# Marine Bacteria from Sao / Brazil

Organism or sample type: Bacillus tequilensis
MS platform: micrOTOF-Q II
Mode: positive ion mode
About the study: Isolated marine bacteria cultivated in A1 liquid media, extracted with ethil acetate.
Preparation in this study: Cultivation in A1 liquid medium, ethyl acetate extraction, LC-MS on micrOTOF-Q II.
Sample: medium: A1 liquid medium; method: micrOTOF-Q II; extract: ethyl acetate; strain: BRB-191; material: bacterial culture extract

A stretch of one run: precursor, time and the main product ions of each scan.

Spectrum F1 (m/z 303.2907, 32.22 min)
105.0404 : 49
105.1333 : 11
123.8356 : 13
172.8323 : 62
255.0809 : 45
286.2364 : 100
287.2469 : 25
294.7602 : 15

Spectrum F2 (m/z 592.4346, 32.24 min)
95.0833 : 41
97.0958 : 27
109.0999 : 28
111.1182 : 26
117.0895 : 19
133.0843 : 100
265.1624 : 20
277.2787 : 11
283.1704 : 21
287.1867 : 12
295.2976 : 16
309.1910 : 36
327.1981 : 18
337.3156 : 12
339.3299 : 47
340.3308 : 17
353.2122 : 39
371.2236 : 11
383.3514 : 44
384.3485 : 12
397.2502 : 16
415.2660 : 14
441.2814 : 19
445.3900 : 19
450.2725 : 16
459.2833 : 28
485.2843 : 18
547.3327 : 28

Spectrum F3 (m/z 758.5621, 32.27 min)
93.0603 : 2
103.0387 : 16
283.2702 : 3
284.7259 : 3
291.2184 : 2
293.7402 : 2
297.2596 : 2
313.3068 : 7
317.2768 : 2
340.7594 : 2
349.2633 : 2
350.7651 : 2
357.3454 : 4
365.2222 : 2
386.2574 : 2
391.2359 : 2
412.3711 : 2
499.3206 : 2
517.2821 : 2
545.3675 : 4
547.3469 : 3
697.4681 : 2
739.5688 : 2
741.5427 : 13
742.5405 : 4
755.6366 : 3
756.5707 : 4
758.5687 : 100

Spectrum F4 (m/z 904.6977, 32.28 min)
144.1431 : 73
278.2380 : 58
290.2454 : 22
313.3147 : 80
325.2714 : 95
341.3573 : 27
349.2714 : 30
351.7643 : 63
355.0640 : 63
397.3742 : 55
397.7522 : 67
405.3081 : 40
461.4316 : 55
468.3767 : 53
479.4152 : 28
525.3428 : 55
544.4804 : 60
583.4010 : 100
610.0493 : 38
671.4680 : 45
692.4247 : 43
751.5361 : 60
765.8813 : 25
784.5447 : 30
849.7147 : 27
888.6580 : 83
890.6595 : 55
900.9172 : 32

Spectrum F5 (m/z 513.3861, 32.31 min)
89.0561 : 12
117.0912 : 29
133.0857 : 100
134.0943 : 9
265.1705 : 18
269.2773 : 17
283.1799 : 21
309.1843 : 32
313.3073 : 36
314.3101 : 9
327.1972 : 33
353.2173 : 37
357.3351 : 15
358.3375 : 12
371.2188 : 24
375.1960 : 11
384.2332 : 11
397.2589 : 14
419.3671 : 12
421.2305 : 10
441.2800 : 14
459.2820 : 35
471.1063 : 39
472.1054 : 15
473.1051 : 21
485.2878 : 12
486.3279 : 10
503.3038 : 69

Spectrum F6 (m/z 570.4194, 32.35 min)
97.0987 : 22
109.0989 : 29
111.1192 : 39
117.0930 : 24
133.0849 : 100
265.1620 : 21
277.2901 : 11
283.1760 : 25
295.3091 : 13
309.1896 : 50
310.1923 : 12
327.1995 : 28
339.3258 : 36
340.3304 : 16
353.2178 : 47
371.2301 : 39
383.3523 : 28
384.3499 : 14
393.2053 : 13
397.2396 : 34
415.2466 : 21
428.2552 : 17
437.2321 : 15
445.3810 : 23
459.2757 : 17
485.2876 : 17
503.3032 : 20
547.3300 : 26

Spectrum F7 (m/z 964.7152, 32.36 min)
97.0910 : 2
111.1245 : 2
113.1340 : 2
115.0672 : 1
117.0912 : 1
131.0733 : 2
133.0856 : 6
135.0963 : 2
309.2046 : 1
312.1920 : 1
313.3029 : 3
321.2094 : 2
353.2153 : 2
354.2247 : 3
357.3322 : 2
421.9745 : 2
445.3923 : 2
486.3144 : 1
724.4472 : 2
783.9090 : 1
795.6294 : 2
803.3772 : 2
947.6733 : 5
948.6940 : 16
949.6893 : 4
949.8731 : 1
950.6810 : 4
964.7170 : 100

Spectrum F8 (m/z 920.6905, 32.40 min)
133.0927 : 79
134.0905 : 40
176.9124 : 38
314.3221 : 30
352.1850 : 40
355.0707 : 43
359.0232 : 31
371.1091 : 100
372.9368 : 27
401.8085 : 50
411.3722 : 39
423.9293 : 51
429.0825 : 31
442.2653 : 43
443.2298 : 63
490.4375 : 30
516.0782 : 27
521.3538 : 38
522.2750 : 29
544.4588 : 33
658.3884 : 45
680.3611 : 29
822.6714 : 37
833.5424 : 46
904.6763 : 30
905.7134 : 31
906.6964 : 35
916.1176 : 34

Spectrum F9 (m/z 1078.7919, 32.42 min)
87.0376 : 1
97.0889 : 2
109.1179 : 1
111.1224 : 3
112.1214 : 1
117.0923 : 3
125.1276 : 2
131.0648 : 2
133.0818 : 11
139.1535 : 1
178.1278 : 1
277.1109 : 1
339.3275 : 2
341.0223 : 1
356.0915 : 1
360.0284 : 1
361.0534 : 1
365.0189 : 1
371.1093 : 1
374.1029 : 1
397.2414 : 1
432.0892 : 1
482.8188 : 1
1051.2018 : 1
1061.7623 : 1
1062.7626 : 2
1076.2902 : 1
1078.7781 : 100

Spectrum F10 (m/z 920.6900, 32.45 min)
246.1085 : 15
296.2144 : 19
309.2238 : 20
310.1912 : 28
313.3029 : 16
317.1887 : 16
353.2081 : 19
355.0293 : 17
357.3455 : 30
358.3369 : 20
371.1149 : 17
372.2413 : 15
534.4960 : 19
562.3272 : 19
570.9012 : 19
575.3564 : 28
624.2765 : 17
635.3454 : 19
756.5023 : 17
773.6302 : 17
796.9563 : 19
805.0736 : 14
833.9723 : 22
853.0310 : 19
904.6909 : 27
905.6657 : 100
906.6859 : 57
917.8844 : 17

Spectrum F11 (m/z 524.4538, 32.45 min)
270.3094 : 4
285.2799 : 25
286.2797 : 7
298.3420 : 5
329.3019 : 9
449.3826 : 5
507.4250 : 12
522.5953 : 100

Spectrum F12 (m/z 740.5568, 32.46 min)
103.0389 : 13
109.0892 : 3
117.0908 : 4
254.2030 : 3
284.7246 : 5
306.7258 : 3
309.2787 : 40
310.2734 : 9
311.2925 : 4
353.2639 : 3
389.7656 : 3
396.6984 : 3
397.3575 : 4
410.9225 : 3
413.3701 : 3
473.2761 : 5
483.2938 : 3
571.0475 : 3
599.4349 : 3
677.5245 : 3
721.4984 : 3
721.6404 : 4
723.5247 : 21
724.5193 : 7
725.5156 : 4
730.0059 : 3
738.5392 : 8
740.5561 : 100

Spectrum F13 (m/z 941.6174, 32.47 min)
101.0537 : 54
109.0723 : 62
117.0899 : 95
297.0669 : 25
300.1195 : 62
307.2384 : 36
332.0457 : 21
335.2256 : 66
338.7017 : 49
380.2232 : 54
395.7763 : 15
411.3501 : 61
416.4449 : 43
463.8770 : 30
470.4406 : 30
518.1262 : 41
550.3774 : 43
571.4085 : 54
625.5750 : 36
658.9398 : 62
687.4302 : 48
688.7169 : 100
717.5204 : 48
771.5612 : 67
791.6066 : 39
835.2537 : 51
894.4910 : 46
937.8454 : 16

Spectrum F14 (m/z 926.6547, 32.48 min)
198.1629 : 21
211.2250 : 40
253.1384 : 64
273.7019 : 60
282.2060 : 70
285.0071 : 34
307.2568 : 72
307.8479 : 28
308.2184 : 43
310.2575 : 42
336.7279 : 66
347.2100 : 60
352.6549 : 23
373.7564 : 92
413.7655 : 57
443.2188 : 58
445.6524 : 38
489.9932 : 17
528.9045 : 100
589.5654 : 58
621.4184 : 19
629.4581 : 60
651.9778 : 19
652.9442 : 23
749.0283 : 19
765.7640 : 19
825.2169 : 77
868.5514 : 57

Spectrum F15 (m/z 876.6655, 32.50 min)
116.0499 : 10
117.0927 : 5
133.0839 : 12
286.0182 : 4
357.3268 : 4
442.2592 : 6
471.1064 : 100
472.0996 : 12
473.0957 : 9
478.4146 : 5
860.6278 : 30
861.6426 : 18
876.6586 : 15

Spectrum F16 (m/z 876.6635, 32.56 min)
89.0552 : 8
97.1018 : 6
111.1140 : 11
117.1037 : 7
133.0908 : 33
134.0867 : 7
135.0858 : 7
307.2580 : 8
313.3111 : 8
314.3126 : 16
357.3580 : 6
397.2487 : 13
417.2353 : 6
471.1051 : 100
471.2946 : 10
473.0936 : 13
500.8594 : 7
577.2266 : 7
640.5089 : 9
828.0165 : 7
832.6059 : 7
859.5972 : 7
860.6362 : 60
861.6378 : 50
862.6451 : 12
873.5610 : 7
873.7552 : 9
876.6670 : 30

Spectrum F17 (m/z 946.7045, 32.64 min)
95.0782 : 23
96.0832 : 22
109.0971 : 34
110.0977 : 15
111.1124 : 38
112.1118 : 13
117.0880 : 26
133.0915 : 42
137.1209 : 12
267.1747 : 14
277.2881 : 13
293.2860 : 14
383.3401 : 17
396.9879 : 11
427.3720 : 12
459.2665 : 11
474.3670 : 11
497.0548 : 15
513.3931 : 12
592.5886 : 11
662.4165 : 14
793.4844 : 12
797.5859 : 12
881.7034 : 21
928.1346 : 11
930.6832 : 66
931.6798 : 100
939.3262 : 15

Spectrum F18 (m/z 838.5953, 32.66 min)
133.0906 : 10
266.1508 : 12
292.7928 : 16
297.0605 : 11
297.2181 : 14
309.1983 : 18
339.3249 : 15
355.2231 : 16
399.8524 : 18
482.8687 : 17
485.3539 : 14
492.4351 : 16
495.2254 : 8
499.3454 : 11
506.4117 : 10
511.3647 : 13
513.3776 : 8
565.4846 : 16
566.4748 : 12
571.3724 : 11
609.4270 : 12
626.3606 : 11
635.5964 : 13
672.4777 : 15
679.4430 : 18
792.6445 : 13
822.5227 : 12
838.6017 : 100

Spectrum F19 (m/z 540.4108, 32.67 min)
105.0736 : 9
111.0367 : 7
111.1142 : 7
112.1196 : 6
115.0749 : 10
117.0919 : 11
118.0940 : 6
273.1981 : 7
285.3299 : 8
291.2218 : 11
298.3367 : 6
305.2423 : 6
309.2356 : 6
327.2085 : 22
340.2687 : 6
424.3313 : 7
426.1188 : 10
447.3222 : 7
460.1087 : 9
465.3318 : 6
478.1458 : 6
482.3555 : 7
522.4152 : 7
536.6202 : 9
537.6203 : 100
538.3911 : 11
538.6116 : 66
540.4072 : 17

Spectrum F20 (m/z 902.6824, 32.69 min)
89.0535 : 14
90.0570 : 16
95.0799 : 15
96.1021 : 11
97.0598 : 16
110.1068 : 16
111.1153 : 16
116.0776 : 13
133.0937 : 13
134.0917 : 16
159.1109 : 15
278.2941 : 11
305.2349 : 12
309.1975 : 14
311.1820 : 25
339.3365 : 13
353.3002 : 14
441.2549 : 12
457.7541 : 14
549.9323 : 15
623.5819 : 12
637.4142 : 13
696.9829 : 14
701.2162 : 12
872.5075 : 16
886.6296 : 24
887.6562 : 100
888.6479 : 15

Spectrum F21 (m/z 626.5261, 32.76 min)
101.0576 : 11
134.0592 : 28
136.0397 : 15
175.1229 : 7
262.1979 : 8
278.7189 : 7
283.2705 : 21
301.2672 : 100
302.2853 : 15
311.2941 : 17
312.3084 : 12
313.2538 : 8
319.2871 : 19
329.2940 : 7
359.3232 : 21
367.2110 : 7
377.3224 : 11
404.1281 : 74
415.2511 : 28
434.3422 : 7
472.3159 : 11
493.4041 : 8
530.3447 : 12
548.3876 : 7
609.4884 : 39
610.4662 : 14
611.4462 : 9
624.6298 : 9

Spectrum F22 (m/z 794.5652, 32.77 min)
97.0597 : 6
99.0722 : 5
266.1318 : 5
278.2230 : 7
283.2533 : 5
294.2038 : 5
295.8634 : 4
297.2795 : 12
309.3414 : 5
318.2206 : 4
322.0725 : 5
327.1740 : 6
373.4017 : 4
376.2574 : 4
377.2356 : 4
407.2811 : 5
472.3357 : 4
476.5612 : 5
535.3923 : 4
577.4794 : 4
618.5963 : 5
639.5026 : 5
672.4442 : 5
680.5551 : 4
708.4346 : 4
760.5393 : 4
779.3588 : 5
794.5651 : 100

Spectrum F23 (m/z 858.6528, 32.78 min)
95.0839 : 16
97.0969 : 19
109.1001 : 15
111.1174 : 12
117.0902 : 9
133.0832 : 23
309.1812 : 7
339.3394 : 11
340.3426 : 9
384.3599 : 9
397.2404 : 10
428.3904 : 6
441.2702 : 6
485.2820 : 5
486.3045 : 7
522.8333 : 6
530.3160 : 9
547.3965 : 5
592.3769 : 10
622.5073 : 7
627.3958 : 5
754.5577 : 6
798.5909 : 9
841.6318 : 15
842.6277 : 97
843.6357 : 46
844.6396 : 11
858.6556 : 100

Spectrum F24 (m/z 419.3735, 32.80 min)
91.0525 : 38
105.0724 : 75
121.0677 : 32
131.1064 : 39
145.0703 : 37
247.2137 : 37
265.0063 : 14
273.1970 : 37
277.2138 : 23
278.2247 : 37
292.3350 : 17
295.2194 : 100
295.8220 : 12
315.2886 : 71
336.7841 : 4
347.2841 : 27
365.3042 : 75
366.2710 : 23
383.3110 : 23
400.4202 : 49
401.3237 : 26
403.4029 : 24
405.2936 : 33
416.8697 : 13

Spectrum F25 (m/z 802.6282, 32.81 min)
111.1084 : 3
119.0778 : 2
284.2505 : 2
320.7427 : 2
322.1639 : 2
339.2845 : 2
355.2159 : 2
366.8918 : 1
407.3353 : 2
433.3708 : 2
457.3328 : 2
470.3522 : 2
477.3716 : 4
511.3391 : 2
521.3914 : 2
540.4875 : 2
556.4346 : 2
579.4631 : 2
637.2948 : 2
682.4703 : 2
719.5812 : 1
735.6845 : 2
745.5745 : 2
776.0767 : 2
797.6871 : 2
798.9161 : 1
800.1570 : 2
802.6276 : 100

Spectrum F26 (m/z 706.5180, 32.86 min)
109.1003 : 1
133.0868 : 1
144.0763 : 1
273.1766 : 2
285.7097 : 1
296.2047 : 1
297.2794 : 2
298.2495 : 1
299.7261 : 3
314.3146 : 1
324.2387 : 1
328.8932 : 1
389.2767 : 2
397.2376 : 1
425.3077 : 1
558.3790 : 2
607.4348 : 1
646.4360 : 1
669.4379 : 2
686.5321 : 2
687.5541 : 2
701.8091 : 1
703.5704 : 10
703.9491 : 2
704.5070 : 10
704.8879 : 2
706.5131 : 100

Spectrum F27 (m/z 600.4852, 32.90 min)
89.0530 : 9
123.1101 : 9
270.2409 : 10
293.1999 : 8
301.2761 : 13
311.2934 : 12
331.2044 : 9
359.2111 : 56
359.7487 : 8
360.2113 : 18
386.2636 : 8
389.2459 : 12
397.3720 : 25
398.3840 : 25
415.2643 : 29
417.2667 : 8
427.2999 : 14
457.4192 : 11
471.3363 : 100
471.4823 : 10
472.0557 : 8
472.3319 : 48
553.4240 : 8
583.4454 : 42
584.4532 : 17
586.4687 : 9
598.4787 : 17
598.6350 : 10

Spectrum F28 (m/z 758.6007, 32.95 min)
117.0928 : 1
133.0778 : 1
262.1283 : 1
281.1976 : 1
297.2754 : 1
298.2816 : 1
301.2695 : 3
312.2022 : 1
367.2301 : 1
395.3565 : 1
461.3089 : 1
465.3307 : 1
495.3886 : 1
496.3918 : 1
503.3689 : 1
520.3755 : 1
535.4189 : 2
536.4039 : 1
553.4351 : 1
578.5640 : 1
621.4095 : 1
735.4658 : 1
741.5801 : 1
754.2844 : 1
754.6786 : 1
754.8696 : 1
756.5994 : 1
758.5977 : 100

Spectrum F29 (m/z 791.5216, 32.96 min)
271.1369 : 6
279.1815 : 7
282.2573 : 7
287.1451 : 8
287.2325 : 11
292.2453 : 5
299.7310 : 8
302.2443 : 7
308.2648 : 6
309.2218 : 7
320.7635 : 6
331.2271 : 8
341.1152 : 5
345.2897 : 5
367.2052 : 5
368.2771 : 7
371.2301 : 8
389.2396 : 5
410.3182 : 5
413.2495 : 7
437.2647 : 6
441.3654 : 6
564.3463 : 6
573.6025 : 6
594.7408 : 5
661.4833 : 7
774.6229 : 7
791.5291 : 100

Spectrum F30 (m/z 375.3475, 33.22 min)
91.0477 : 88
133.0782 : 42
271.2560 : 88
277.9761 : 10
297.2440 : 100
371.4190 : 17
373.2059 : 64

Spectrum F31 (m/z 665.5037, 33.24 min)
99.0768 : 21
115.0735 : 37
117.0904 : 95
262.2081 : 19
262.7096 : 17
291.2151 : 98
291.7150 : 34
309.2186 : 24
313.1964 : 26
320.2311 : 30
331.2211 : 22
349.2574 : 100
350.2647 : 21
387.2373 : 20
389.2581 : 26
407.3042 : 59
408.2979 : 19
425.3215 : 21
447.3015 : 61
465.3372 : 57
483.3510 : 19
505.3478 : 21
545.3558 : 20
558.4189 : 18
563.3714 : 48
616.4759 : 18
621.4218 : 24
663.4866 : 20

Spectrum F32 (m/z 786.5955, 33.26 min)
95.0806 : 10
98.9726 : 11
283.1762 : 10
299.2659 : 10
311.2902 : 90
312.2993 : 50
313.2341 : 11
316.1248 : 9
344.2774 : 10
353.2134 : 11
375.3546 : 9
401.3544 : 9
409.3449 : 10
415.2544 : 10
434.2722 : 11
442.3488 : 10
443.4297 : 10
459.3511 : 12
535.4241 : 11
547.3518 : 16
585.3163 : 10
688.5082 : 11
752.4720 : 9
769.5447 : 16
771.5865 : 53
771.7778 : 11
772.5931 : 10
786.5855 : 100

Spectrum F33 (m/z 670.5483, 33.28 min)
117.0907 : 2
133.0878 : 1
273.1957 : 1
279.1700 : 1
301.2710 : 12
302.2726 : 3
313.2138 : 1
331.2139 : 1
335.7595 : 1
363.3145 : 1
389.2603 : 2
407.3337 : 2
445.2658 : 1
447.3533 : 2
448.3769 : 1
459.2763 : 1
503.3174 : 1
505.3454 : 3
506.3956 : 1
561.3613 : 1
563.3718 : 1
601.4195 : 1
617.5533 : 1
619.4193 : 1
621.4219 : 2
653.6006 : 1
668.1496 : 1
670.5458 : 100

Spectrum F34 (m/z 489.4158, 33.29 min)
100.0732 : 12
130.1584 : 14
133.1024 : 10
137.0815 : 15
258.1896 : 12
290.2847 : 10
305.1255 : 14
309.2902 : 16
313.2749 : 7
338.3524 : 5
347.3044 : 7
361.2658 : 8
380.3171 : 10
417.2552 : 13
428.1459 : 7
433.3010 : 4
433.8438 : 9
445.2333 : 19
453.3362 : 11
455.2884 : 10
473.3205 : 6
474.3780 : 8
486.3853 : 45
486.7624 : 5
487.0949 : 8
487.3843 : 100
487.4913 : 34

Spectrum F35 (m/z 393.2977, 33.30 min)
52.0356 : 4
89.0657 : 3
109.1328 : 3
110.0676 : 4
111.1244 : 3
117.0931 : 10
127.1459 : 3
136.1622 : 1
141.1677 : 4
151.1019 : 3
276.2901 : 3
280.0957 : 2
281.1728 : 3
296.2234 : 3
297.2285 : 5
298.1277 : 1
299.3012 : 6
313.2933 : 1
313.7357 : 1
316.2489 : 3
374.0100 : 2
374.9866 : 2
375.3406 : 8
375.7540 : 1
379.8113 : 1
391.1232 : 1
393.2976 : 100

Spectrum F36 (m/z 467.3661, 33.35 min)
150.0950 : 2
277.9214 : 1
285.2774 : 2
286.0031 : 2
286.8335 : 1
299.0133 : 2
311.1060 : 2
339.1606 : 1
341.2420 : 3
355.0746 : 2
356.0698 : 2
360.1053 : 1
364.1441 : 1
395.1460 : 2
402.2313 : 2
444.1545 : 2
457.7414 : 1
462.2810 : 2
465.0778 : 1
465.3405 : 4
467.3694 : 100

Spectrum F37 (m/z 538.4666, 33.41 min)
106.0609 : 10
111.1115 : 11
117.0908 : 13
130.0616 : 9
133.1117 : 13
271.2672 : 31
284.1754 : 15
298.3417 : 9
324.3294 : 9
325.2206 : 10
327.2018 : 23
329.3097 : 100
330.2903 : 17
353.2647 : 10
387.3459 : 17
388.3891 : 12
433.2395 : 9
460.1013 : 15
471.8243 : 11
476.1284 : 10
489.8088 : 9
521.4488 : 40
522.4303 : 11
523.4525 : 11
535.3606 : 21
535.4479 : 19
536.4540 : 14
536.6080 : 85

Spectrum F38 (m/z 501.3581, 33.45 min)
107.0675 : 1
165.0899 : 1
291.2316 : 1
328.2690 : 1
347.1559 : 1
349.1897 : 1
360.2032 : 2
403.2455 : 3
427.3808 : 1
429.2939 : 1
457.7418 : 1
460.1090 : 4
466.3174 : 1
467.3840 : 2
468.3022 : 1
496.9170 : 1
497.1912 : 1
498.7069 : 1
499.0055 : 1
499.3993 : 10
499.7271 : 1
501.3549 : 100

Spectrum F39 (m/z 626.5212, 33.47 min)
95.0772 : 1
199.1945 : 2
249.1620 : 2
264.9996 : 1
279.1931 : 1
283.2699 : 2
299.3067 : 1
301.2760 : 13
302.2745 : 5
309.1930 : 2
317.9951 : 2
330.1834 : 2
361.3163 : 1
368.1783 : 2
379.2954 : 1
403.3314 : 5
404.1250 : 2
415.2564 : 3
458.3383 : 1
461.3802 : 2
475.2173 : 1
525.3603 : 1
608.5493 : 1
609.5017 : 2
610.4640 : 1
623.5001 : 1
624.4689 : 2
626.5192 : 100

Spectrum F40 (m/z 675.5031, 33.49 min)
117.0863 : 2
121.0592 : 1
254.2098 : 1
276.2037 : 2
278.2798 : 1
280.1875 : 1
283.2873 : 1
285.1942 : 1
287.0707 : 1
301.2881 : 2
303.2887 : 1
322.2744 : 1
337.3307 : 1
349.2810 : 1
363.3093 : 1
367.2762 : 1
411.7895 : 1
413.2807 : 1
421.7963 : 1
522.2525 : 1
532.3122 : 1
545.3491 : 1
613.2656 : 1
637.3830 : 1
659.4426 : 1
672.5455 : 4
673.5272 : 5
675.5019 : 100

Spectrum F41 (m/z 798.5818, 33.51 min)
115.0763 : 48
273.1764 : 45
284.2665 : 38
297.2647 : 100
297.3725 : 53
317.7293 : 47
321.0685 : 38
347.2138 : 41
358.2686 : 46
360.2554 : 41
375.2016 : 36
389.2505 : 89
405.2384 : 48
414.4239 : 51
446.8126 : 33
505.3489 : 33
511.5896 : 45
518.7137 : 34
541.8375 : 39
557.2098 : 42
577.1104 : 36
622.1973 : 44
622.4415 : 41
648.3821 : 40
680.4447 : 38
686.4583 : 38
697.3971 : 53
755.4944 : 41

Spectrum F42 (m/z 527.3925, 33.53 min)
111.1405 : 1
283.1883 : 1
286.1441 : 1
298.2637 : 1
311.2859 : 1
314.3377 : 1
315.3202 : 1
319.2808 : 1
327.2039 : 4
331.1840 : 1
335.2443 : 1
359.3354 : 1
383.1914 : 1
409.4596 : 1
428.3733 : 1
436.4164 : 1
445.3487 : 1
460.2547 : 1
465.5543 : 1
479.2060 : 1
498.4446 : 1
509.4206 : 1
512.4603 : 1
524.4686 : 1
524.6038 : 1
525.3219 : 1
525.4926 : 1
527.3921 : 100

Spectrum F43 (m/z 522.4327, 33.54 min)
311.2948 : 100
312.2977 : 25

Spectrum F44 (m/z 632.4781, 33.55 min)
109.0998 : 2
271.2808 : 1
273.6975 : 2
279.7146 : 2
301.2067 : 1
307.2613 : 1
458.3614 : 1
518.8375 : 1
554.4641 : 2
617.4438 : 2
628.2391 : 2
629.5156 : 4
630.5378 : 1
630.8566 : 2
632.4793 : 100

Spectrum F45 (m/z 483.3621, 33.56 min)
93.0579 : 1
99.1115 : 1
112.1205 : 1
119.0822 : 1
182.8075 : 1
263.0972 : 1
269.1133 : 1
283.1695 : 1
285.2696 : 2
286.3088 : 1
287.1445 : 2
307.2197 : 1
312.2602 : 2
315.2833 : 3
316.2801 : 8
317.2997 : 2
333.1081 : 2
342.3323 : 1
425.2340 : 1
427.3349 : 1
448.3612 : 1
465.3509 : 1
480.4090 : 2
480.8260 : 1
481.3574 : 16
481.5323 : 1
483.3622 : 100

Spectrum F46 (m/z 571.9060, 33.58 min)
101.0953 : 15
115.0756 : 36
133.0759 : 19
141.1259 : 15
281.2422 : 14
283.1893 : 20
288.1948 : 14
292.2054 : 15
298.3484 : 21
301.2766 : 15
322.3612 : 19
335.3194 : 19
349.2534 : 26
353.2848 : 15
371.2331 : 100
402.3945 : 16
430.2855 : 19
432.3697 : 16
445.1980 : 25
458.2469 : 15
473.3058 : 17
482.3619 : 22
519.4000 : 14
523.4045 : 14
546.4072 : 14
554.4347 : 20
555.4412 : 15
556.4401 : 23

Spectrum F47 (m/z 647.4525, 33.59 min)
91.0471 : 3
102.1287 : 3
287.1843 : 3
288.1831 : 4
297.2866 : 2
302.6911 : 3
308.2720 : 2
317.1627 : 2
317.7090 : 3
320.7353 : 2
329.8114 : 3
358.7786 : 2
395.2238 : 3
397.2418 : 3
401.2571 : 2
411.1239 : 4
437.2270 : 2
454.3455 : 2
455.3662 : 2
463.3039 : 5
494.1509 : 2
505.3312 : 5
584.4075 : 3
600.3141 : 2
611.4577 : 2
625.3085 : 3
645.4709 : 15
647.4481 : 100

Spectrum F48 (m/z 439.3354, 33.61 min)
99.0063 : 12
101.0308 : 7
285.2635 : 6
311.2186 : 5
326.0102 : 3
355.1728 : 4
380.3197 : 2
388.2354 : 6
399.3194 : 2
421.1869 : 5
423.3833 : 5
437.0097 : 3
437.3117 : 5
437.4831 : 2
439.3387 : 100

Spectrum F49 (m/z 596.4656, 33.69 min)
102.0833 : 10
189.2169 : 11
254.2261 : 10
284.1893 : 14
307.2617 : 21
308.2056 : 11
313.2975 : 21
326.3479 : 11
327.2081 : 56
328.2169 : 16
328.3485 : 10
341.0226 : 11
352.3129 : 11
355.2061 : 19
369.2762 : 14
371.2153 : 14
383.3462 : 11
401.3636 : 13
447.7857 : 17
510.2813 : 10
523.2832 : 11
551.4630 : 43
552.4608 : 16
554.4272 : 11
579.5034 : 38
593.5715 : 17
594.5499 : 11
596.4672 : 100

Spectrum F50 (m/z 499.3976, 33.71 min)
70.0254 : 1
104.1027 : 2
107.0397 : 2
277.2823 : 1
280.1828 : 1
286.2892 : 2
289.2227 : 2
291.0781 : 1
354.0887 : 2
359.2255 : 4
359.3538 : 1
382.1375 : 2
402.3128 : 1
443.2644 : 2
444.2334 : 2
460.1111 : 1
461.1054 : 2
463.8500 : 2
478.1381 : 3
480.7841 : 2
481.3427 : 2
483.2821 : 2
485.3719 : 2
496.9265 : 1
497.3284 : 2
497.4484 : 2
497.6943 : 1
499.3930 : 100

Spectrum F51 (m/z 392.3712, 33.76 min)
175.8022 : 14
176.0886 : 42
263.1227 : 43
285.9532 : 66
293.7304 : 9
298.0049 : 11
298.2234 : 28
301.1221 : 43
319.2868 : 28
321.2511 : 38
349.3666 : 20
359.2563 : 26
375.3478 : 100
376.3373 : 49
377.3382 : 32
388.7362 : 13
390.3116 : 63
